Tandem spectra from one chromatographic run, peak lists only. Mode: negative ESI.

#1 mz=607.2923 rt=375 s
mz rel_int
187.1006 0.196
264.1381 0.098
290.9597 0.098
291.0052 0.098
351.0236 0.098
529.2294 0.196
577.2770 0.393
577.2939 0.098
577.3141 0.098
578.2632 0.098
607.2924 1.000

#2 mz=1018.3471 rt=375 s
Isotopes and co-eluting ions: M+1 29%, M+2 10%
mz rel_int
247.0408 0.960
504.1583 1.000
577.2804 0.199
607.2889 0.199
761.2437 0.641
762.0348 0.099
1018.3398 0.397

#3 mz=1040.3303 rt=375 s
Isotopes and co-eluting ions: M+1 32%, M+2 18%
mz rel_int
247.0408 0.249
504.1173 0.062
504.1363 0.124
504.1489 0.124
526.0920 0.124
526.1275 0.712
527.1142 0.062
761.2476 0.062
783.1600 0.062
783.2269 0.904
784.2025 0.062
784.2654 0.062
980.0810 0.062
980.2701 0.124
1018.3353 0.062
1040.3210 1.000

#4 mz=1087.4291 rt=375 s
mz rel_int
171.0006 0.076
185.0133 0.076
242.0813 0.152
316.1106 0.578
317.1207 0.076
428.0975 0.227
428.1295 0.152
429.0982 0.076
429.1215 0.076
442.0924 0.152
442.1249 0.765
504.1331 0.152
526.1146 0.152
573.2093 0.227
573.2328 0.152
783.1915 0.152
783.2112 0.227
830.2643 0.227
830.3331 1.000
831.3295 0.152
942.3045 0.484
956.3271 0.303
1027.3501 0.152
1027.4176 0.303
1040.2985 0.152
1040.3347 0.152
1084.0022 0.152
1087.4191 0.227

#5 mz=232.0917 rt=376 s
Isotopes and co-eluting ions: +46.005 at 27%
mz rel_int
41.9972 0.667
42.0373 0.333
59.0118 0.333
70.0312 1.000
73.0414 0.333
74.0270 1.000
75.0204 0.333
75.0290 0.333
78.9518 0.667
78.9568 0.667
82.0289 0.333
96.9707 0.333
99.0517 0.333
101.0729 0.333
104.0311 1.000
105.0137 0.333
105.0310 1.000
105.0425 0.333
109.0373 0.667
113.0393 0.333
127.0445 0.333
141.0669 0.667
142.0482 0.667

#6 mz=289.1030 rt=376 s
mz rel_int
41.0015 0.024
73.0294 0.024
82.0314 0.031
84.0455 0.024
128.0363 1.000
177.0712 0.024

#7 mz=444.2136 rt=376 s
mz rel_int
88.0402 0.031
99.0545 0.031
113.0214 0.031
145.0600 0.062
145.0973 0.223
146.0925 0.031
152.9858 0.031
168.0369 0.031
171.0006 0.062
172.0717 0.031
173.0981 0.031
179.0512 0.062
185.0152 0.031
187.1063 1.000
188.1052 0.031
202.0808 0.062
209.1101 0.031
223.0315 0.031
225.0337 0.062
242.0791 0.094
269.0086 0.062
269.0225 0.094
291.0076 0.031
301.1816 0.031
314.2073 0.031
328.2338 0.031
384.1845 0.062
400.2122 0.094

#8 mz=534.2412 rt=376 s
mz rel_int
104.0369 0.036
112.0421 0.036
128.0331 0.107
128.0411 0.036
130.0860 0.036
143.1153 0.036
145.0956 0.071
145.1057 0.071
152.9876 0.036
187.1044 0.179
196.0679 0.071
217.1158 0.036
225.0232 0.036
242.0726 0.107
267.1015 0.071
269.0178 0.071
297.1036 0.071
314.1400 0.143
331.1704 0.071
367.1665 0.107
384.1872 0.179
397.1708 0.071
414.2047 0.585
444.2014 0.071
504.2278 0.071
516.2219 0.071
517.2089 0.107
534.2451 1.000

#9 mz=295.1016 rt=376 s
mz rel_int
74.0017 0.032
74.0283 0.064
78.9581 1.000
81.0456 0.032
93.0456 0.032
96.9680 0.032
104.0370 0.064
152.9964 0.128
154.0636 0.191
168.0498 0.320
168.0771 0.064
171.0081 0.096
242.0706 0.032

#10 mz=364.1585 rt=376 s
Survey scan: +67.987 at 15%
mz rel_int
67.0315 0.052
78.9581 0.261
93.0402 0.104
118.0552 0.052
136.0457 0.104
137.0390 0.104
145.0974 0.104
152.9998 0.104
154.0654 1.000
163.9727 0.052
165.9815 0.052
171.0081 0.403
177.0527 0.052
187.1045 0.157
188.1015 0.052
191.9677 0.052
198.1137 0.052
211.9994 0.104
232.0564 0.157
244.0619 0.052

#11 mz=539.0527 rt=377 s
mz rel_int
114.0561 0.247
118.0491 0.247
128.0364 0.247
151.0525 0.247
154.0602 0.247
169.0623 0.835
181.0405 0.124
183.0330 0.371
185.0211 0.371
195.0325 0.247
195.0462 0.247
200.0566 0.371
200.0626 0.124
203.0529 0.494
213.0502 0.247
213.1220 0.124
223.0296 0.124
225.0255 0.371
247.0366 0.617
269.0226 1.000
282.0648 0.494
291.0102 0.371
298.1341 0.247
331.1016 0.247
405.0790 0.247
461.0706 0.247
495.0569 0.694
539.0500 0.371

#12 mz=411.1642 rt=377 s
mz rel_int
136.0522 0.042
137.0407 0.042
152.9946 0.127
153.9956 0.085
154.0602 1.000
155.0611 0.042
170.0448 0.042
181.0424 0.042
242.0728 0.042
269.0111 0.042

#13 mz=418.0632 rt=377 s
mz rel_int
54.0342 0.043
59.0151 0.216
78.9581 0.130
87.0070 0.086
88.0389 0.043
89.0225 0.086
100.0373 0.216
101.0207 0.086
112.0303 0.043
114.0531 0.043
119.0328 0.086
142.0466 0.043
143.0448 0.043
145.0635 0.086
152.9946 0.216
154.0619 0.130
154.0741 0.043
158.0958 0.043
160.0595 0.043
161.0441 0.043
168.0407 0.130
170.0503 0.043
171.0835 0.043
179.0758 0.086
197.0885 0.589
242.0771 1.000
268.0533 0.086
344.1551 0.173

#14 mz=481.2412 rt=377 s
mz rel_int
101.0207 0.130
114.0516 0.130
131.0333 0.130
152.9929 0.130
164.0627 0.130
168.0352 0.130
171.0724 0.130
184.1067 0.130
197.0964 0.259
242.0728 0.519
242.0859 0.389
255.1410 0.389
256.0912 0.130
366.1740 0.259
418.1752 0.130
437.2372 0.130
481.2360 1.000
481.2483 0.519

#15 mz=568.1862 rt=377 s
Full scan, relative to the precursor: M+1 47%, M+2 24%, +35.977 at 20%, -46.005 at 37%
mz rel_int
168.0480 0.165
242.0728 0.494
242.0837 0.165
242.0968 0.165
279.0546 0.165
310.1063 0.165
311.0869 1.000
312.0915 0.329
366.1659 0.165
422.2163 0.165
481.2391 0.329
481.2545 0.165

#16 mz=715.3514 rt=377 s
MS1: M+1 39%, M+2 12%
mz rel_int
160.0613 0.333
242.0859 0.333
311.0770 0.333
331.0965 0.333
381.0926 0.333
406.2450 1.000
450.2756 0.667
459.0151 0.333
481.2113 0.333
494.2413 0.333
671.2975 0.667
671.3231 1.000
671.3449 0.333
685.3761 0.333

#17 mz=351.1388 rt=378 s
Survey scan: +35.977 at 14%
mz rel_int
42.0008 0.057
59.0140 0.057
67.0314 0.057
68.0488 0.057
74.0041 0.057
78.9593 0.114
84.0417 0.057
93.0429 0.114
100.0064 0.228
123.9984 0.057
126.0219 0.057
128.0332 0.114
131.0880 0.171
137.0324 0.114
139.0481 0.114
150.0043 0.057
154.0618 1.000
155.0453 0.057
160.0007 0.057
164.0338 0.057
174.0793 0.057
174.0886 0.057
176.0351 0.057
179.0269 0.057
179.0419 0.114
191.0401 0.114
225.0359 0.114
245.0088 0.114

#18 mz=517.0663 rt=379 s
mz rel_int
72.9958 0.209
74.0210 0.052
101.0263 0.104
113.0244 0.052
119.0282 0.052
131.0767 0.052
154.0531 0.104
154.0653 0.209
175.0874 0.052
179.0457 0.052
210.0459 0.052
223.0295 0.052
225.0211 0.104
235.0368 0.052
247.0365 0.104
252.1667 0.052
269.0202 1.000
270.0237 0.052
290.9957 0.052
296.1551 0.052
353.0563 0.052
429.2468 0.104
473.2486 0.104
473.2823 0.156

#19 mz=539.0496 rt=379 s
mz rel_int
169.0585 0.062
171.0613 0.062
179.0494 0.062
183.0405 0.186
185.0210 0.124
195.0422 0.124
200.0605 0.062
203.0508 0.124
223.0253 0.062
225.0275 0.248
235.0347 0.124
242.1098 0.062
247.0387 0.186
268.9926 0.062
269.0202 1.000
282.0600 0.062
291.0029 0.186
296.1526 0.062
331.0912 0.124
359.1124 0.062
371.1027 0.124
405.0731 0.062
417.0781 0.062
473.2517 0.062
495.0598 0.310
517.2441 0.062

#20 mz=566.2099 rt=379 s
mz rel_int
128.0364 0.265
145.0601 0.053
151.0472 0.053
167.0403 0.053
180.0681 0.106
203.0508 0.053
223.0337 0.053
235.0325 0.106
265.1165 0.053
269.0087 0.053
290.9957 0.053
291.0796 0.053
291.0988 0.212
297.1812 0.053
309.1048 1.000
310.1061 0.053
331.0887 0.053
345.1096 0.053
420.2206 0.106
449.0478 0.053
451.0749 0.053
488.0969 0.053
495.0598 0.106
548.2067 0.053
548.2396 0.053
548.2758 0.053
566.2067 0.106

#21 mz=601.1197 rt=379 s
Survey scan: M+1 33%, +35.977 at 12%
mz rel_int
128.0284 0.079
145.0550 0.079
154.0583 0.159
155.0558 0.079
157.0586 0.079
169.0622 0.397
183.0424 0.238
183.0766 0.079
195.0383 0.318
195.0520 0.079
201.0515 0.079
203.0508 0.318
213.0419 0.079
247.0387 0.522
309.1073 0.508
331.0836 0.397
331.0964 0.238
353.0748 0.238
420.2321 0.159
482.0684 0.079
557.0957 0.079
557.1355 1.000
557.2881 0.079
566.2702 0.238
566.3137 0.238

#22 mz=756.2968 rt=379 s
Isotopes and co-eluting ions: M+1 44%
mz rel_int
174.0218 0.024
195.0540 0.012
235.0089 0.012
269.0202 0.036
314.1277 0.036
376.1300 0.012
535.2039 0.267
536.2023 0.036
552.1419 0.024
630.2910 0.012
639.0700 0.024
639.0984 0.024
639.3719 0.024
674.0815 0.012
712.4438 0.012
753.8996 0.012
756.2974 1.000

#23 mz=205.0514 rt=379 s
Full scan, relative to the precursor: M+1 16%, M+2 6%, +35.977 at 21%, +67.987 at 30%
mz rel_int
59.0140 0.500
74.0258 0.500
85.0145 0.500
111.0064 0.500
187.0276 0.500
187.0430 1.000
205.0520 0.500

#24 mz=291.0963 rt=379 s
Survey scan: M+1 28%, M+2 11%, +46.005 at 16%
mz rel_int
59.0162 0.333
74.0234 0.333
78.9581 1.000
78.9618 0.333
99.0574 0.333
100.0050 0.667
109.0417 0.667
114.0050 0.333
127.0478 0.667
127.0588 0.667
128.0348 0.667
129.0352 0.667
130.0363 0.333
130.0908 1.000
131.0735 0.333
167.9823 0.333
171.1551 0.333
201.0236 0.667
204.0572 0.667
215.1267 0.667
245.0045 0.333

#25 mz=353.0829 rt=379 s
mz rel_int
61.0114 0.333
78.9606 0.333
95.9715 0.333
106.0386 0.333
119.0481 0.667
129.1007 0.333
131.0832 1.000
136.0817 0.667
138.0409 0.333
145.0939 0.333
147.0299 0.333
154.0618 1.000
155.0628 0.333
156.0460 0.667
156.0635 0.667
173.0926 1.000
174.0904 0.333
177.0358 0.333
179.0570 0.333
187.0372 0.667
188.9387 0.333
201.0137 0.333
202.0410 0.333
235.0434 0.333
245.0089 0.333
247.0034 0.333
309.0727 0.667
335.0661 0.667

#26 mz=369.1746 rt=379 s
mz rel_int
112.0392 0.028
113.0738 0.088
114.0546 0.056
134.0486 0.111
153.0641 0.021
161.0404 0.021
171.0779 0.021
187.0410 0.122
205.0540 0.109
281.1593 0.039
325.1481 0.077
349.0809 0.021
367.1047 1.000

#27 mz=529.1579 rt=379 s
mz rel_int
89.0238 0.083
100.0443 0.166
119.0297 0.083
127.0509 0.083
143.0263 0.083
160.0648 0.083
167.0494 0.166
187.0410 0.083
187.1083 0.166
205.0480 0.332
207.0771 0.083
247.0564 0.083
247.0652 0.083
257.1806 0.166
264.1268 0.249
277.0652 0.166
281.1663 0.083
301.1452 0.166
307.0824 0.249
308.1199 0.166
349.1019 0.166
367.0859 0.083
367.1209 0.083
408.1133 0.083
415.2408 0.083
454.2289 0.249
455.2836 0.249
485.2792 1.000

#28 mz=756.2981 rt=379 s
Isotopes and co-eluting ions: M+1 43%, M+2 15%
mz rel_int
148.0437 0.013
174.0219 0.031
269.0226 0.013
314.1177 0.040
535.2006 0.365
536.1926 0.019
536.2056 0.013
536.2316 0.025
623.0906 0.019
623.1082 0.013
753.9151 0.013
756.2975 1.000

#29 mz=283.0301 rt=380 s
mz rel_int
43.0021 0.050
59.0118 0.025
68.0511 0.025
74.0234 0.050
75.0059 0.025
78.0344 0.025
82.0289 0.050
84.0443 0.050
85.0132 0.025
99.0042 0.099
116.0697 1.000
125.0238 0.075
127.0842 0.075
128.0332 0.317
129.1071 0.075
139.0896 0.050
151.0939 0.050
165.1046 0.050
169.0311 0.050
183.1166 0.075
184.9924 0.099
187.0372 0.124
201.1272 0.050
203.0008 0.124
221.0112 0.334
247.0100 0.075
265.0159 0.075
283.0308 0.075

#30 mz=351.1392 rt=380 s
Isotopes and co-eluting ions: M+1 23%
mz rel_int
81.0469 0.033
93.0415 0.033
108.0594 0.033
110.0713 0.033
131.0832 0.214
136.0489 0.033
137.0373 0.049
154.0601 1.000
164.0410 0.033
225.0296 0.049
289.0742 0.049

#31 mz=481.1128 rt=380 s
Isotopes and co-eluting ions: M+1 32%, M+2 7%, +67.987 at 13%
mz rel_int
71.0106 0.068
85.0261 0.136
85.0313 0.068
87.0096 0.068
88.0389 0.068
89.0212 0.136
95.0117 0.068
113.0274 1.000
114.0275 0.068
119.0359 0.204
131.0381 0.340
134.0486 0.068
141.0152 0.068
143.0347 0.068
149.0455 0.204
157.0569 0.068
161.0494 0.340
170.0924 0.068
171.0724 0.068
198.9055 0.068
214.0666 0.068
214.0871 0.136
221.0551 0.068
255.1409 0.136
258.1054 0.068
281.0886 0.204
300.9428 0.136
437.2488 0.136

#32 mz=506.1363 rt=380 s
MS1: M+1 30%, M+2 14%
mz rel_int
45.9898 0.024
61.9877 1.000
87.0070 0.024
89.0238 0.049
113.0215 0.049
129.1055 0.024
131.0317 0.024
149.0421 0.024
154.0601 0.024
161.0404 0.049
164.0374 0.098
179.0570 0.049
255.1364 0.024
267.0832 0.024
269.0203 0.024
286.1241 0.024
286.1479 0.024
329.1408 0.024
331.0862 0.049
356.1707 0.024
416.0228 0.024
426.2100 0.049
479.1420 0.024
481.2266 0.073
506.1355 0.024

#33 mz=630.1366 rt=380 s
mz rel_int
61.9877 0.046
89.0238 0.046
131.0236 0.046
143.0414 0.138
145.9856 0.046
164.0303 0.046
175.0168 0.046
177.0321 0.046
179.0513 0.046
180.1152 0.046
209.0106 0.092
224.1031 0.092
229.1331 0.092
275.0528 0.046
293.0247 0.046
295.0824 0.046
298.1607 0.138
300.1706 0.046
331.1194 0.046
337.0238 0.046
342.1429 0.231
342.1559 0.092
376.1328 1.000
408.0906 0.092
410.1170 0.138
454.1031 0.248
552.1651 0.330
553.1627 0.092

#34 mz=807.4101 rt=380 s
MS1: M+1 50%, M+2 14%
mz rel_int
143.0414 0.020
143.0515 0.010
209.0065 0.020
229.1395 0.010
342.1429 0.040
376.1246 0.020
454.0971 0.010
552.1486 0.020
552.1717 0.010
605.9603 0.010
630.1288 0.030
630.2911 0.010
630.3123 0.010
630.3405 0.010
630.3864 0.010
733.3506 0.010
807.4067 1.000

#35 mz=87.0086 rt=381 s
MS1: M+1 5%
mz rel_int
41.0033 1.000

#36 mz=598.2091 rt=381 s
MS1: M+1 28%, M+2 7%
mz rel_int
71.0154 0.021
89.0265 0.028
113.0290 0.157
131.0365 0.149
134.0503 0.142
137.0374 0.021
149.0404 0.052
154.0601 1.000
155.0646 0.021
161.0440 0.157
203.0829 0.021
281.0887 0.028
443.1362 0.021

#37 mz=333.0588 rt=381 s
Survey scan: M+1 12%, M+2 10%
mz rel_int
78.9581 0.579
93.0510 0.026
96.9680 0.148
137.0357 0.074
152.9964 0.153
154.0619 0.229
155.0629 0.035
156.0671 0.044
171.0026 1.000
213.0174 0.026
255.0287 0.061
273.0361 0.047
333.0553 0.035

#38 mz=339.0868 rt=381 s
mz rel_int
42.0000 0.034
59.0151 0.034
74.0270 0.358
78.9581 0.068
84.0430 0.093
93.0429 0.034
96.9680 0.068
100.0008 0.374
109.0403 0.034
111.0597 0.068
113.0708 0.068
114.0546 0.085
123.0568 1.000
137.0308 0.034
137.0407 0.034
141.0653 0.085
143.0431 0.034
152.9946 0.034
153.0659 0.051
154.0619 0.271
155.0489 0.152
157.0604 0.034
167.0440 0.085
171.0081 0.224
173.0538 0.099
185.0555 0.158
215.0608 0.034
219.0478 0.068

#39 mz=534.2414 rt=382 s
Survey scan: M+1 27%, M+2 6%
mz rel_int
87.0083 0.088
118.0476 0.029
161.0458 0.121
173.0889 0.038
179.0532 0.600
209.0919 0.029
211.0777 0.029
229.1630 0.029
253.0780 0.191
270.1138 0.094
272.0873 0.105
287.1400 0.150
295.1429 0.038
297.1063 0.048
314.1328 0.048
331.1578 0.029
352.1963 0.029
353.1383 0.048
369.0161 0.038
370.1696 0.686
371.1760 0.038
400.1843 0.038
414.1993 0.400
444.2047 0.048
490.2135 0.349
516.2254 0.048
517.1996 0.047
534.2390 1.000

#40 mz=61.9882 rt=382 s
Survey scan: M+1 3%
mz rel_int
45.9954 1.000
61.9898 0.475

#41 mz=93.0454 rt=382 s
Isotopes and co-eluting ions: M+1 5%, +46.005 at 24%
mz rel_int
40.0204 0.500
61.9943 0.500
65.0106 0.250
66.0320 0.500
67.0325 0.250
93.0428 1.000

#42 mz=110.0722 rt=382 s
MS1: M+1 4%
mz rel_int
91.0303 1.000
93.0442 1.000

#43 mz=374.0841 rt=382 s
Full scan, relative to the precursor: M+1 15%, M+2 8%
mz rel_int
78.9580 0.271
96.9679 0.025
107.0233 0.025
152.9962 1.000
171.0024 0.118
282.0362 0.042
368.1094 0.220
374.0806 0.226

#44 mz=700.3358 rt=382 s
mz rel_int
78.9605 0.130
115.0048 0.065
132.0259 0.065
150.9746 0.065
152.9979 1.000
170.9969 0.065
214.0459 0.065
282.0315 0.195
284.1687 0.065
355.2006 0.065
368.0986 0.130
368.1121 0.065
374.0724 0.130
399.1642 0.065
414.2132 0.065
485.2603 0.065
486.2420 0.065
584.2796 0.065
584.3272 0.483
585.3024 0.827
586.2989 0.130
586.3261 0.130
655.0212 0.065
656.3201 0.065
656.3345 0.130
682.3109 0.130
682.3255 0.065
698.1216 0.195

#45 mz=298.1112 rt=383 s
mz rel_int
74.0258 0.487
78.9593 1.000
118.0521 0.700
140.0140 0.272
152.9945 0.122
214.0500 0.023

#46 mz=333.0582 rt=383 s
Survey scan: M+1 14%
mz rel_int
74.0246 0.027
78.9593 0.776
93.0455 0.020
96.9706 0.283
118.0505 0.111
137.0356 0.020
152.9997 0.158
154.0635 0.120
155.0662 0.027
156.0669 0.027
171.0079 1.000
213.0131 0.020
213.0254 0.033
255.0217 0.050
273.0359 0.074

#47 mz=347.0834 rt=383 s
mz rel_int
59.0118 0.065
64.9857 0.032
78.9568 0.359
96.9720 0.065
98.0627 0.097
100.0400 0.032
110.0726 0.032
123.0707 0.032
128.0331 0.032
136.0488 0.032
137.0340 0.097
137.0438 0.065
141.0668 0.032
146.1026 0.032
151.0454 0.032
152.9962 0.097
154.0617 1.000
155.0662 0.032
156.0476 0.032
156.0687 0.032
168.0751 0.129
170.0428 0.032
171.0024 0.486
179.0474 0.032
180.0604 0.032
180.9893 0.032
213.0172 0.065
255.0262 0.065

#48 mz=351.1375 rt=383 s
mz rel_int
59.0150 0.029
93.0469 0.059
98.0599 0.059
131.0847 0.088
136.0488 0.029
137.0389 0.059
150.0197 0.029
154.0582 1.000
168.0842 0.059
171.0686 0.029
171.1421 0.059
179.0399 0.029
191.0400 0.029
205.0538 0.029
223.0168 0.029
225.0273 0.029
245.0131 0.029
269.0247 0.029
275.0642 0.029
289.0716 0.088
347.0569 0.029

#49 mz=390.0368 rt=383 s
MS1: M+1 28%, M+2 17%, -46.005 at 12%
mz rel_int
59.0172 0.045
62.9650 0.045
64.9540 0.090
78.9605 0.264
78.9680 0.090
87.0108 0.090
96.9665 0.045
108.0549 0.045
137.0224 0.045
140.0107 0.360
143.0413 0.045
152.9927 0.225
154.0617 1.000
163.9725 0.045
171.0006 0.045
191.9889 0.135
194.0015 0.045
198.0640 0.045
199.0104 0.045
204.0490 0.045
205.0498 0.045
211.9991 0.135
214.0479 0.993
227.9816 0.045
230.9936 0.225
241.0723 0.045
366.1010 0.090
390.0398 0.090

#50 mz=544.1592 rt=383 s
mz rel_int
78.9618 0.030
87.0056 0.030
140.0107 0.059
154.0565 0.059
154.0687 0.118
170.0446 0.059
214.0479 0.148
214.0623 0.030
290.9955 0.059
308.0876 0.030
364.0900 0.030
366.1036 0.089
367.0210 0.030
367.0991 1.000
368.0986 0.059
368.1175 0.059
544.1639 0.030

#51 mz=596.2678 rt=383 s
mz rel_int
78.9580 0.103
140.0140 0.103
213.1259 0.103
214.0459 1.000
359.0669 0.103
359.2053 0.103
364.0015 0.103
367.0802 0.103
367.1125 0.921
381.0812 0.103
537.1426 0.103
544.1344 0.103
594.3661 0.103

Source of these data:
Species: Homo sapiens
MS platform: ABI Sciex 6600 TripleTOF
Genotype: wild type
Strain: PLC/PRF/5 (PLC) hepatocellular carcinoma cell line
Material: Cultured cells
Sample: chromatography: HILIC; ACQUITY UPLC BEH Amide (100 x 2.1mm,1.7um)
Study: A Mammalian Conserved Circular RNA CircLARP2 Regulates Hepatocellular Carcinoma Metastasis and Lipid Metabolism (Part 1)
